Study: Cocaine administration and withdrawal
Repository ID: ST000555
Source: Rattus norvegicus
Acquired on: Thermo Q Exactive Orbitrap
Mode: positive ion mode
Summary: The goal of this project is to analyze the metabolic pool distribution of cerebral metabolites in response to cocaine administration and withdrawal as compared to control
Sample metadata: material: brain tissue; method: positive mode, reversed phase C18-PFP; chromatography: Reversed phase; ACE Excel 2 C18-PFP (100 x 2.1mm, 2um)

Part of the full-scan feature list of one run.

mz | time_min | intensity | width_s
869.9 | 3.80 | 3.9e4 | 2
939.6 | 3.80 | 3.8e4 | 2
919.8 | 3.80 | 3.6e4 | 4
941.6 | 3.80 | 3.3e4 | 3
833.1 | 3.80 | 3.3e4 | 2
971.3 | 3.80 | 3.3e4 | 4
894.6 | 3.80 | 1.2e5 | 4
904.6 | 3.80 | 6.4e4 | 3
902.6 | 3.80 | 5.2e4 | 4
911.5 | 3.80 | 5.1e4 | 4
903.2 | 3.80 | 4.7e4 | 4
913.7 | 3.80 | 4.2e4 | 3
843.6 | 3.80 | 3.8e4 | 3
928.0 | 3.80 | 3.7e4 | 3
906.7 | 3.80 | 3.6e4 | 4
842.8 | 3.80 | 3.3e4 | 2
908.8 | 3.81 | 3.2e4 | 8
949.0 | 3.81 | 3.1e4 | 2
998.3 | 3.82 | 8.1e4 | 3
230.1 | 3.82 | 5.5e4 | 5
272.1 | 3.82 | 4.1e4 | 3
964.5 | 3.82 | 3.9e4 | 2
340.3 | 3.82 | 3.8e4 | 4
938.0 | 3.82 | 3.6e4 | 3
165.1 | 3.83 | 1.0e5 | 3
873.3 | 3.83 | 5.9e4 | 3
193.2 | 3.83 | 5.8e4 | 4
606.5 | 3.83 | 5.3e4 | 2
755.8 | 3.83 | 4.5e4 | 3
864.5 | 3.83 | 3.9e4 | 4
875.0 | 3.83 | 8.1e4 | 2
872.0 | 3.83 | 6.4e4 | 2
228.1 | 3.83 | 5.5e4 | 3
865.0 | 3.83 | 4.6e4 | 3
749.3 | 3.83 | 4.5e4 | 2
930.3 | 3.83 | 3.8e4 | 4
756.2 | 3.83 | 3.3e4 | 3
233.2 | 3.83 | 3.0e4 | 23
458.9 | 3.84 | 9.9e4 | 2
858.9 | 3.84 | 7.3e4 | 2
450.3 | 3.84 | 6.6e4 | 2
469.9 | 3.84 | 6.4e4 | 2
862.8 | 3.84 | 4.6e4 | 3
455.3 | 3.84 | 4.1e4 | 2
901.6 | 3.84 | 3.6e4 | 3
211.1 | 3.84 | 3.4e4 | 7
952.7 | 3.85 | 7.8e4 | 3
714.7 | 3.85 | 6.6e4 | 2
351.1 | 3.85 | 6.6e4 | 2
857.5 | 3.85 | 8.7e4 | 2
779.6 | 3.85 | 8.2e4 | 3
317.3 | 3.85 | 6.9e4 | 2
103.2 | 3.85 | 5.2e4 | 86
989.2 | 3.85 | 4.5e4 | 3
316.3 | 3.85 | 4.4e4 | 2
333.2 | 3.86 | 1.0e5 | 2
189.1 | 3.86 | 4.8e4 | 2
689.4 | 3.86 | 4.1e4 | 2
853.9 | 3.86 | 3.0e4 | 3
355.3 | 3.86 | 3.0e4 | 2
206.1 | 3.87 | 7.7e4 | 3
157.2 | 3.87 | 4.7e4 | 3
548.4 | 3.87 | 4.7e4 | 2
725.2 | 3.87 | 4.0e4 | 3
170.2 | 3.87 | 3.9e4 | 16
716.9 | 3.87 | 3.8e4 | 2
208.1 | 3.87 | 3.7e4 | 3
714.2 | 3.88 | 3.7e4 | 2
927.2 | 3.88 | 3.3e4 | 6
324.2 | 3.89 | 1.4e5 | 2
480.9 | 3.89 | 1.4e5 | 2
620.7 | 3.89 | 1.1e5 | 2
334.2 | 3.89 | 1.0e5 | 2
352.1 | 3.89 | 9.6e4 | 2
472.3 | 3.89 | 8.3e4 | 2
628.3 | 3.89 | 7.2e4 | 5
401.1 | 3.89 | 7.2e4 | 2
491.9 | 3.89 | 7.0e4 | 2
325.2 | 3.89 | 6.7e4 | 3
650.6 | 3.89 | 6.6e4 | 3
631.3 | 3.89 | 6.5e4 | 2
404.1 | 3.89 | 6.3e4 | 2
402.1 | 3.89 | 6.1e4 | 3
922.0 | 3.89 | 5.7e4 | 2
412.2 | 3.89 | 5.5e4 | 2
656.0 | 3.89 | 5.4e4 | 2
403.2 | 3.89 | 4.7e4 | 3
657.1 | 3.89 | 4.7e4 | 3
920.7 | 3.89 | 4.7e4 | 2
634.6 | 3.89 | 4.4e4 | 3
411.1 | 3.89 | 4.4e4 | 2
653.0 | 3.89 | 4.1e4 | 4
414.2 | 3.89 | 3.6e4 | 2
633.5 | 3.89 | 3.5e4 | 3
658.1 | 3.89 | 3.5e4 | 2
623.2 | 3.89 | 3.4e4 | 2
400.3 | 3.89 | 3.4e4 | 2
484.3 | 3.89 | 3.2e4 | 2
405.1 | 3.89 | 3.2e4 | 3
960.4 | 3.89 | 3.1e4 | 2
932.3 | 3.89 | 3.1e4 | 2
781.5 | 3.89 | 3.0e4 | 2
386.3 | 3.89 | 3.0e4 | 5
620.0 | 3.89 | 9.6e4 | 2
197.1 | 3.89 | 9.1e4 | 3
97.9 | 3.89 | 7.4e4 | 65
410.2 | 3.89 | 5.3e4 | 2
928.9 | 3.89 | 4.5e4 | 2
624.0 | 3.89 | 4.3e4 | 2
497.1 | 3.89 | 4.3e4 | 3
387.2 | 3.89 | 3.9e4 | 3
633.9 | 3.89 | 3.7e4 | 2
780.1 | 3.89 | 3.7e4 | 5
323.2 | 3.89 | 3.5e4 | 2
916.1 | 3.90 | 5.5e4 | 2
842.1 | 3.92 | 6.2e4 | 2
335.2 | 3.92 | 5.5e4 | 3
839.2 | 3.92 | 4.6e4 | 3
832.4 | 3.92 | 4.1e4 | 3
222.1 | 3.92 | 3.2e4 | 3
849.0 | 3.92 | 1.3e5 | 2
832.9 | 3.92 | 1.2e5 | 3
861.7 | 3.92 | 4.3e4 | 3
852.8 | 3.92 | 3.6e4 | 6
848.3 | 3.93 | 1.2e5 | 2
502.9 | 3.93 | 9.9e4 | 2
514.0 | 3.93 | 8.6e4 | 2
845.8 | 3.93 | 7.9e4 | 4
975.7 | 3.93 | 7.8e4 | 3
843.4 | 3.93 | 7.1e4 | 3
146.3 | 3.93 | 6.7e4 | 8
494.2 | 3.93 | 5.6e4 | 2
672.5 | 3.93 | 4.1e4 | 4
854.2 | 3.93 | 3.4e4 | 5
958.3 | 3.93 | 3.1e4 | 6
861.3 | 3.93 | 3.1e4 | 9
976.3 | 3.94 | 6.6e4 | 3
129.2 | 3.94 | 6.2e4 | 7
895.1 | 3.94 | 5.2e4 | 3
224.2 | 3.94 | 4.7e4 | 3
882.1 | 3.94 | 3.9e4 | 3
797.5 | 3.94 | 3.7e4 | 2
972.7 | 3.94 | 8.0e4 | 3
964.0 | 3.94 | 5.6e4 | 2
842.4 | 3.94 | 5.2e4 | 4
790.0 | 3.94 | 5.1e4 | 3
983.6 | 3.94 | 4.8e4 | 2
967.7 | 3.94 | 4.6e4 | 3
854.9 | 3.94 | 4.6e4 | 4
840.5 | 3.94 | 4.5e4 | 3
974.3 | 3.94 | 4.3e4 | 5
810.6 | 3.94 | 3.9e4 | 3
894.6 | 3.94 | 3.9e4 | 4
101.2 | 3.94 | 3.6e4 | 35
809.4 | 3.94 | 3.3e4 | 3
928.0 | 3.94 | 3.3e4 | 6
900.4 | 3.95 | 8.4e4 | 3
886.6 | 3.95 | 6.7e4 | 6
159.2 | 3.95 | 6.5e4 | 3
821.5 | 3.95 | 5.9e4 | 4
164.1 | 3.95 | 5.7e4 | 11
795.2 | 3.95 | 5.5e4 | 3
942.4 | 3.95 | 5.4e4 | 3
191.2 | 3.95 | 4.9e4 | 5
996.8 | 3.95 | 4.7e4 | 2
177.0 | 3.95 | 4.5e4 | 54
841.4 | 3.95 | 3.9e4 | 3
276.1 | 3.95 | 3.7e4 | 3
971.7 | 3.95 | 3.6e4 | 2
966.3 | 3.95 | 3.6e4 | 3
855.5 | 3.95 | 3.0e4 | 5
673.6 | 3.95 | 3.0e4 | 4
982.3 | 3.95 | 3.0e4 | 5
902.9 | 3.96 | 1.2e5 | 2
892.8 | 3.96 | 1.2e5 | 3
306.2 | 3.96 | 7.4e4 | 3
217.1 | 3.96 | 6.4e4 | 15
785.6 | 3.96 | 5.9e4 | 4
891.4 | 3.96 | 4.4e4 | 3
963.3 | 3.96 | 4.1e4 | 3
906.8 | 3.96 | 3.5e4 | 4
846.8 | 3.96 | 3.1e4 | 3
808.0 | 3.96 | 3.0e4 | 3
673.0 | 3.97 | 1.2e5 | 2
901.1 | 3.97 | 1.2e5 | 3
524.9 | 3.97 | 8.0e4 | 2
896.9 | 3.97 | 7.4e4 | 3
887.7 | 3.97 | 6.9e4 | 3
836.5 | 3.97 | 6.8e4 | 3
897.6 | 3.97 | 6.7e4 | 4
516.4 | 3.97 | 5.2e4 | 2
908.3 | 3.97 | 3.9e4 | 3
526.2 | 3.97 | 3.4e4 | 3
319.2 | 3.97 | 3.2e4 | 3
993.1 | 3.97 | 3.1e4 | 3
987.4 | 3.97 | 1.0e5 | 2
294.1 | 3.97 | 6.9e4 | 3
317.2 | 3.97 | 6.1e4 | 2
536.0 | 3.97 | 5.7e4 | 2
318.2 | 3.97 | 4.8e4 | 3
